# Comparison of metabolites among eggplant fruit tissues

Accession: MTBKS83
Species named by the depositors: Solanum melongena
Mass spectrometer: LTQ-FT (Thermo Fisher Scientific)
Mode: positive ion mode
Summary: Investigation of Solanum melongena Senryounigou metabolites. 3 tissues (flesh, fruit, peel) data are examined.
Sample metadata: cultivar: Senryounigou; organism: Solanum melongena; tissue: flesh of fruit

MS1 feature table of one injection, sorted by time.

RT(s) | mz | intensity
2134 | 1132.660 | 6.7e2
2134 | 485.256 | 6.1e2
2136 | 378.021 | 2.2e3
2136 | 716.524 | 1.3e3
2136 | 378.051 | 9.3e2
2136 | 485.305 | 6.8e2
2136 | 1119.602 | 6.6e2
2139 | 1132.708 | 1.1e3
2142 | 1123.593 | 1.1e3
2142 | 1133.790 | 9.0e2
2142 | 1103.791 | 8.5e2
2142 | 1123.186 | 8.5e2
2142 | 1119.558 | 7.5e2
2145 | 235.177 | 2.3e3
2145 | 476.294 | 1.5e3
2145 | 470.357 | 1.3e3
2145 | 1101.824 | 1.1e3
2145 | 1494.484 | 1.1e3
2145 | 595.473 | 9.9e2
2145 | 610.299 | 9.6e2
2145 | 708.490 | 8.0e2
2145 | 117.589 | 7.4e2
2145 | 714.527 | 6.3e2
2147 | 610.271 | 8.1e2
2147 | 469.363 | 6.8e2
2150 | 757.559 | 1.2e3
2150 | 1102.539 | 1.0e3
2153 | 610.234 | 7.7e2
2153 | 685.499 | 7.1e2
2153 | 1103.753 | 6.4e2
2155 | 745.522 | 1.3e3
2155 | 405.448 | 1.0e3
2158 | 517.338 | 2.3e3
2158 | 679.360 | 2.1e3
2158 | 1119.778 | 1.7e3
2158 | 680.410 | 1.0e3
2158 | 198.185 | 8.9e2
2158 | 1124.596 | 8.7e2
2158 | 1123.770 | 8.6e2
2161 | 1101.535 | 1.3e3
2161 | 540.625 | 7.8e2
2161 | 1118.899 | 6.7e2
2161 | 380.015 | 5.9e2
2164 | 1118.643 | 1.6e3
2166 | 1119.603 | 7.0e2
2166 | 1102.832 | 5.9e2
2166 | 380.047 | 4.4e2
2169 | 540.960 | 6.4e2
2172 | 609.268 | 2.2e3
2172 | 304.634 | 1.7e3
2172 | 1124.513 | 9.7e2
2174 | 376.032 | 1.5e3
2174 | 1139.700 | 1.2e3
2177 | 235.176 | 2.2e3
2177 | 376.019 | 1.8e3
2177 | 608.775 | 1.3e3
2177 | 595.472 | 1.2e3
2177 | 707.398 | 1.1e3
2177 | 626.279 | 9.1e2
2177 | 280.248 | 7.4e2
2177 | 724.528 | 4.8e2
2180 | 378.045 | 1.2e3
2180 | 198.185 | 8.8e2
2180 | 811.444 | 7.6e2
2180 | 724.440 | 5.8e2
2183 | 1120.754 | 1.1e3
2183 | 188.017 | 8.7e2
2183 | 607.264 | 8.4e2
2183 | 811.462 | 7.5e2
2185 | 1121.732 | 1.2e3
2185 | 745.541 | 1.0e3
2185 | 1120.828 | 7.2e2
2185 | 685.514 | 5.5e2
2185 | 391.275 | 4.2e2
2188 | 709.484 | 9.7e2
2188 | 1124.775 | 7.8e2
2188 | 391.292 | 6.9e2
2191 | 376.019 | 1.7e3
2191 | 811.375 | 7.7e2
2193 | 559.353 | 1.1e3
2193 | 378.011 | 6.5e2
2196 | 551.854 | 1.8e3
2196 | 763.533 | 1.7e3
2196 | 1124.736 | 1.1e3
2196 | 1124.557 | 1.0e3
2196 | 708.435 | 9.5e2
2196 | 189.015 | 7.4e2
2196 | 236.178 | 7.0e2
2196 | 304.647 | 6.6e2
2196 | 540.592 | 6.5e2
2199 | 778.540 | 9.3e2
2199 | 1119.556 | 6.5e2
2199 | 380.016 | 4.8e2
2201 | 728.524 | 1.4e3
2201 | 726.498 | 9.5e2
2201 | 378.049 | 8.9e2
2201 | 714.527 | 8.6e2
2201 | 469.363 | 5.8e2
2204 | 378.016 | 2.0e3
2204 | 716.522 | 1.4e3
